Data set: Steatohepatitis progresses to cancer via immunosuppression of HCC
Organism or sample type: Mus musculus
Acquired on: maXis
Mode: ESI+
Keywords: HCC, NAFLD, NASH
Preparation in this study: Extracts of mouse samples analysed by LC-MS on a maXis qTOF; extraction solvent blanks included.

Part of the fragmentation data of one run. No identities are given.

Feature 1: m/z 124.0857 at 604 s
m/z 83.056|6 105.950|3 110.941|3 124.086|100

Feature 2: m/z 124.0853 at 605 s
m/z 90.944|3 106.029|5 115.961|9 124.085|100

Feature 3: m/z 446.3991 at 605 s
m/z 81.073|5 82.944|4 85.099|9 98.987|5 127.011|5 133.101|4 137.057|5 140.091|3 147.114|4 149.061|10 151.071|6 155.010|28 163.075|14 177.088|10 183.040|37 184.041|4 184.059|3 201.051|7 274.188|3 293.197|4 320.135|4 346.209|4 387.336|4 403.354|4 411.368|4 420.309|4 427.187|4 427.356|10 429.389|9 430.376|10 431.383|5 444.221|5 444.317|4 444.384|7 444.426|6 446.401|100

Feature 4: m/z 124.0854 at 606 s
m/z 110.033|5 110.942|2 113.035|6 124.085|100

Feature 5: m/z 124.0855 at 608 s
m/z 83.059|5 107.061|7 113.961|5 124.085|100

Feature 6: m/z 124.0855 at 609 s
m/z 81.064|4 84.954|4 122.041|6 124.086|100

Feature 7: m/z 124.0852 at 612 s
m/z 96.042|4 121.966|5 124.085|100

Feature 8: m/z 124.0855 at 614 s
m/z 99.939|3 113.950|7 115.963|13 124.085|100

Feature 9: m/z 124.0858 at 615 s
m/z 116.973|4 124.085|100

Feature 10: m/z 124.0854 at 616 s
m/z 82.928|2 96.042|4 116.961|2 120.976|2 124.086|100

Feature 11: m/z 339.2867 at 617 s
m/z 107.082|5 119.090|5 125.097|3 126.027|3 149.126|3 153.129|7 155.109|3 161.095|4 167.028|5 186.108|4 211.176|4 223.019|4 232.895|5 233.221|5 241.108|6 251.838|3 252.849|4 253.251|6 259.201|3 259.257|6 268.703|4 278.253|3 279.241|6 284.119|4 296.336|4 297.213|4 317.241|4 322.180|5 325.273|10 326.202|5 336.899|3 337.103|4 337.150|3 337.217|8 337.273|50 339.289|100

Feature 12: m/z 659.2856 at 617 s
m/z 79.051|1 157.992|1 180.075|1 190.145|1 207.179|1 212.040|1 216.063|2 234.222|1 278.246|1 283.102|1 300.291|1 320.233|1 322.322|1 337.035|2 337.244|2 338.240|1 339.283|11 340.294|7 341.294|3 343.254|2 345.265|2 347.255|5 348.257|1 378.227|2 446.276|1 448.395|1 455.357|1 637.302|2 638.284|2 638.321|2 639.311|4 656.467|3 656.510|2 657.413|3 657.470|3 659.287|100

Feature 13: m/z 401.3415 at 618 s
m/z 81.067|3 83.081|3 111.115|6 120.079|13 137.058|100 138.063|9 153.163|5 163.074|6 166.084|6 177.091|33 191.104|7 252.280|3 275.204|4 319.263|4 365.150|3 399.313|7 401.343|13

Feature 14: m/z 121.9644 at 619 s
m/z 120.962|6 121.024|6 121.930|4 121.964|100 122.069|6

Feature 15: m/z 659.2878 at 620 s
m/z 165.101|1 184.073|1 185.130|1 218.075|1 239.047|1 247.056|1 300.290|1 307.286|1 328.229|1 337.237|2 338.034|1 339.236|1 347.256|5 348.263|3 372.211|1 391.159|1 394.094|1 531.395|1 576.362|1 582.243|1 583.248|1 584.246|1 625.401|1 639.316|2 640.328|1 646.782|1 656.459|4 657.424|2 657.470|3 659.287|100

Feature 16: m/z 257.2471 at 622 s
m/z 83.047|13 85.092|11 86.096|9 89.057|7 95.083|11 103.076|15 159.010|9 160.098|12 168.978|7 205.178|6 240.092|8 241.100|11 257.251|100

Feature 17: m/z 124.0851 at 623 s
m/z 83.061|9 96.042|4 102.965|4 115.962|8 124.085|100

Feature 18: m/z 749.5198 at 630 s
m/z 89.060|2 109.090|2 111.115|2 115.056|2 155.011|2 180.127|2 183.041|2 184.072|19 218.200|2 311.294|7 351.275|2 363.246|7 365.262|8 366.257|2 367.266|2 372.232|2 397.230|2 399.288|2 401.336|3 407.240|17 408.239|5 417.298|7 418.301|5 421.228|2 493.603|2 504.357|2 577.518|2 732.582|2 743.514|2 746.481|3 746.546|3 746.613|4 747.498|4 747.628|2 748.001|2 749.518|100

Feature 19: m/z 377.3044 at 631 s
m/z 83.048|4 85.060|4 116.061|4 121.097|5 123.154|5 135.081|4 137.092|5 137.131|4 143.003|3 147.114|4 149.135|5 151.118|6 162.101|4 163.111|4 176.158|4 179.144|28 180.141|7 188.151|5 191.145|4 199.025|5 199.140|5 217.095|4 263.199|8 264.210|4 303.267|7 321.245|13 322.246|4 331.260|7 337.178|5 339.183|14 347.328|4 355.197|7 357.194|14 363.310|6 368.276|4 377.307|100

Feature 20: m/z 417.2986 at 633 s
m/z 123.042|17 137.058|47 138.063|10 144.043|5 153.048|5 163.070|7 177.090|23 178.092|7 188.153|4 191.110|10 205.131|5 227.149|4 255.214|8 264.225|5 292.168|4 301.722|4 319.275|5 337.179|6 339.168|5 341.170|4 371.220|7 375.186|4 389.246|5 397.334|4 398.352|5 399.284|18 400.292|4 400.328|5 401.342|7 403.358|17 415.183|4 415.238|4 415.261|5 415.306|8 415.364|4 417.296|100

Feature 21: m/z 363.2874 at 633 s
m/z 86.098|2 93.070|1 137.057|2 155.063|1 169.105|1 179.007|2 181.012|2 187.131|1 191.063|1 193.119|1 205.199|1 208.100|2 229.000|1 248.246|2 252.126|2 263.202|1 309.270|2 319.225|3 319.254|1 339.118|1 339.215|4 340.147|2 340.222|2 340.284|1 357.233|4 360.282|1 360.366|1 361.226|2 361.268|1 361.323|1 361.367|4 363.288|100

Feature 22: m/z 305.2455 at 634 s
m/z 97.099|3 107.855|3 109.095|3 121.101|3 179.141|3 210.082|2 228.118|3 247.207|2 257.126|3 263.241|3 286.201|3 289.255|4 301.169|3 303.273|2 305.243|100

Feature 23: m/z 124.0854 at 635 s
m/z 80.047|5 83.060|7 84.040|5 105.952|5 122.090|4 124.085|100

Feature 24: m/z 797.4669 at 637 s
m/z 146.981|1 184.075|5 185.075|1 187.106|2 207.102|2 225.111|2 295.156|1 309.168|8 310.173|1 334.171|1 347.219|1 351.214|1 391.045|1 397.186|1 398.178|1 406.228|1 409.224|3 493.275|2 507.286|1 511.289|6 512.284|1 517.371|1 538.514|1 540.283|1 595.352|1 695.398|3 780.543|1 793.563|2 794.443|1 794.599|2 795.318|1 795.457|3 795.538|1 795.599|2 795.637|1 797.465|100

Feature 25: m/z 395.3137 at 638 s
m/z 86.090|31 95.081|30 109.100|34 117.092|33 132.100|100 133.841|12 143.025|25 157.017|36 158.014|22 165.134|34 188.011|27 203.033|24 226.164|27 232.031|30 233.135|26 238.081|56 240.106|22 245.154|18 251.072|19 265.914|18 271.101|33 292.233|35 327.228|23 339.324|12 349.237|29 353.266|41 370.307|26 376.275|19 392.057|21 393.112|29 393.252|18 393.293|30 393.340|23

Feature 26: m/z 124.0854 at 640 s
m/z 84.042|3 84.954|4 124.085|100

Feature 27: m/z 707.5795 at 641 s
m/z 184.072|14 349.271|100 350.275|14 351.285|5 704.447|6 704.529|3 704.578|4 705.426|4 705.480|5 705.589|8

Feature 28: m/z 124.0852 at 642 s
m/z 100.945|2 115.961|5 124.085|100

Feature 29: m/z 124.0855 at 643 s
m/z 83.054|6 97.076|6 105.944|3 115.968|9 116.971|4 124.085|100

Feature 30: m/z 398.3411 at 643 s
m/z 81.073|42 83.080|34 87.035|27 88.111|100 95.087|41 105.066|84 109.097|28 121.099|42 131.084|65 135.075|27 145.097|36 148.119|44 150.968|31 159.117|94 161.106|42 171.116|46 175.154|29 185.094|31 187.138|27 197.171|32 198.186|28 199.066|34 201.163|28 222.212|28 223.151|30 229.167|32 241.186|37 255.207|28 264.142|51 288.232|33 302.259|27 311.238|30 334.190|29 346.250|29 396.374|52 396.414|29

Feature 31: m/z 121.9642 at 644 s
m/z 80.868|6 119.017|6 121.964|100

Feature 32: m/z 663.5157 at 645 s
m/z 337.233|12 365.262|6 660.487|4 660.521|4 661.504|100 663.517|96

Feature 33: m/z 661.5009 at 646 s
m/z 109.097|1 132.088|1 163.114|1 165.091|2 199.178|1 227.153|1 265.141|1 316.254|1 325.112|1 336.296|1 337.236|20 338.239|4 347.254|4 365.258|3 366.280|1 434.688|1 456.284|1 459.394|1 477.397|2 483.330|1 524.504|2 529.361|1 534.311|1 539.366|2 548.397|2 624.530|1 647.333|1 658.420|2 658.483|4 659.405|2 659.430|2 659.484|8 659.568|4 661.501|100

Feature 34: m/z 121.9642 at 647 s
m/z 89.000|4 95.057|4 121.964|100

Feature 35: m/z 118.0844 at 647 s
m/z 94.944|8 118.083|100

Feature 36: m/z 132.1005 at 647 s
m/z 86.094|71 88.999|6 97.012|7 98.018|5 109.014|7 111.018|13 111.078|5 121.855|4 121.963|70 123.961|6 128.961|4 132.100|100

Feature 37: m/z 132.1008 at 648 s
m/z 80.936|8 86.075|7 86.095|20 98.004|8 106.014|9 107.939|5 110.024|9 111.017|16 113.962|15 119.011|10 120.023|16 121.966|100 123.958|19 132.101|66

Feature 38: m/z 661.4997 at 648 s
m/z 109.100|1 122.058|1 135.115|1 246.116|1 277.212|2 293.269|1 295.191|1 297.244|1 329.135|1 337.235|18 338.239|5 347.255|3 348.247|1 349.171|1 356.880|1 363.323|1 365.267|4 383.287|1 434.257|1 437.247|1 467.221|1 503.763|1 520.290|1 520.470|3 524.494|1 546.929|1 597.436|1 623.531|1 627.501|1 640.528|1 658.468|3 658.546|1 659.031|1 659.385|1 659.488|11 661.501|100

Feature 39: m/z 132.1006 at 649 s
m/z 78.998|8 86.094|76 100.012|9 101.007|5 107.011|8 109.017|7 111.014|14 117.944|6 118.020|14 118.962|4 120.024|6 121.964|98 122.967|4 123.959|9 132.101|100

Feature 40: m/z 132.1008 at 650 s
m/z 86.094|79 88.003|8 92.947|4 97.009|11 98.006|6 100.018|10 109.011|7 111.020|5 115.962|9 120.022|6 121.936|4 121.964|100 122.969|4 123.963|24 132.102|96
